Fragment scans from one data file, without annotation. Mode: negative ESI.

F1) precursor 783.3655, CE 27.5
No.	ProductMz	intensity (%)
1	59.0125	13
2	71.0125	8
3	73.0282	2
4	85.0282	3
5	89.0231	5
6	101.0232	5
7	113.0233	2
8	119.0339	1
9	185.1173	1
10	215.1283	4
11	343.2489	2
12	355.2486	9
13	373.2592	12
14	517.3015	10
15	534.3012	1
16	535.3118	100
17	536.3154	11
18	577.3223	4

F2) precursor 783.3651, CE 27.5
No.	ProductMz	intensity (%)
1	59.0125	19
2	71.0125	15
3	73.0282	4
4	85.0283	5
5	89.0232	7
6	101.0231	9
7	113.0232	5
8	161.0451	3
9	179.0552	3
10	185.1177	3
11	221.0656	4
12	355.2485	9
13	373.2590	27
14	374.2617	3
15	517.3010	10
16	535.3118	100
17	536.3158	11
18	577.3228	11

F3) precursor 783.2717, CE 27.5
No.	ProductMz	intensity (%)
1	57.0332	8
2	59.0125	8
3	71.0126	5
4	83.0126	4
5	89.0231	4
6	96.9590	2
7	101.0233	2
8	125.0233	100
9	126.0268	3
10	149.0234	4
11	167.0341	6
12	191.0343	19
13	209.0449	26
14	393.1556	3
15	535.3112	9
16	573.2185	3
17	585.1993	2
18	765.2632	2

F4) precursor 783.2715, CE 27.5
No.	ProductMz	intensity (%)
1	57.0332	8
2	59.0125	5
3	71.0126	3
4	83.0125	3
5	89.0232	2
6	101.0234	2
7	125.0234	100
8	126.0266	2
9	149.0234	3
10	151.0029	1
11	167.0341	4
12	191.0343	13
13	209.0449	26
14	393.1571	2
15	573.2164	2
16	603.2085	2
17	765.2589	2
18	783.2679	2

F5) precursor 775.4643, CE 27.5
No.	ProductMz	intensity (%)
1	78.9577	4
2	79.9561	3
3	96.9589	100

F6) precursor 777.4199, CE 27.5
No.	ProductMz	intensity (%)
1	59.0125	6
2	89.0232	4
3	201.1124	43
4	202.1165	4
5	209.1177	80
6	210.1218	4
7	227.1289	21
8	235.0810	13
9	253.0928	13
10	277.2169	100
11	278.2208	11
12	419.1922	4
13	437.2015	7
14	445.2108	6
15	513.3071	6
16	697.4117	5
17	735.2351	3
18	777.4188	21

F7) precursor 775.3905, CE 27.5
No.	ProductMz	intensity (%)
1	93.0333	17
2	96.9589	100
3	105.0334	16
4	111.0439	12
5	133.0285	82
6	134.0364	44
7	135.0442	39
8	137.0234	28
9	155.0339	12
10	173.0446	45
11	177.0184	18
12	178.0263	97
13	179.0340	34
14	483.3123	9
15	557.3480	13
16	601.3381	79
17	602.3412	15
18	775.3923	19

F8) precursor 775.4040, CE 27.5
No.	ProductMz	intensity (%)
1	59.0126	3
2	61.9871	3
3	71.0124	5
4	102.9562	2
5	113.0235	4
6	171.1019	100
7	207.1019	6
8	225.1127	28
9	253.0922	10
10	277.2172	72
11	278.2189	6
12	407.1905	8
13	443.1908	6
14	461.2030	8
15	478.0831	3
16	667.4057	6
17	721.4153	18

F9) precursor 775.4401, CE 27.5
No.	ProductMz	intensity (%)
1	61.9873	7
2	69.8874	9
3	71.0126	11
4	71.0692	19
5	80.9640	100
6	82.8868	8
7	94.9796	30
8	126.1284	9
9	211.1328	13
10	213.0760	8
11	225.0069	18
12	277.2167	25
13	732.4727	9
14	775.4319	97

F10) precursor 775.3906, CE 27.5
No.	ProductMz	intensity (%)
1	93.0333	16
2	105.0334	16
3	111.0441	11
4	133.0285	86
5	134.0364	40
6	135.0443	44
7	137.0233	24
8	139.0387	8
9	155.0338	15
10	173.0447	44
11	177.0184	15
12	178.0263	87
13	179.0339	33
14	465.3016	9
15	483.3099	6
16	601.3381	100
17	602.3398	14
18	775.3899	24

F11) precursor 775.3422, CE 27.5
No.	ProductMz	intensity (%)
1	78.9578	4
2	79.9561	3
3	96.9589	100
4	453.0935	1
5	715.3219	1

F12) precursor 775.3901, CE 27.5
No.	ProductMz	intensity (%)
1	67.0176	11
2	87.0075	13
3	93.0333	86
4	105.0332	5
5	111.0440	14
6	133.0284	32
7	134.0364	13
8	135.0445	12
9	137.0235	11
10	155.0340	7
11	173.0447	100
12	174.0477	5
13	177.0188	7
14	178.0263	26
15	179.0342	11
16	601.3388	29
17	602.3454	4
18	775.3911	49

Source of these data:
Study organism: Hemerocallis fulva
Instrument: Q Exactive
Study: Reference metabolome of Hemerocallis fulva, several tissues, redundant spectra removed
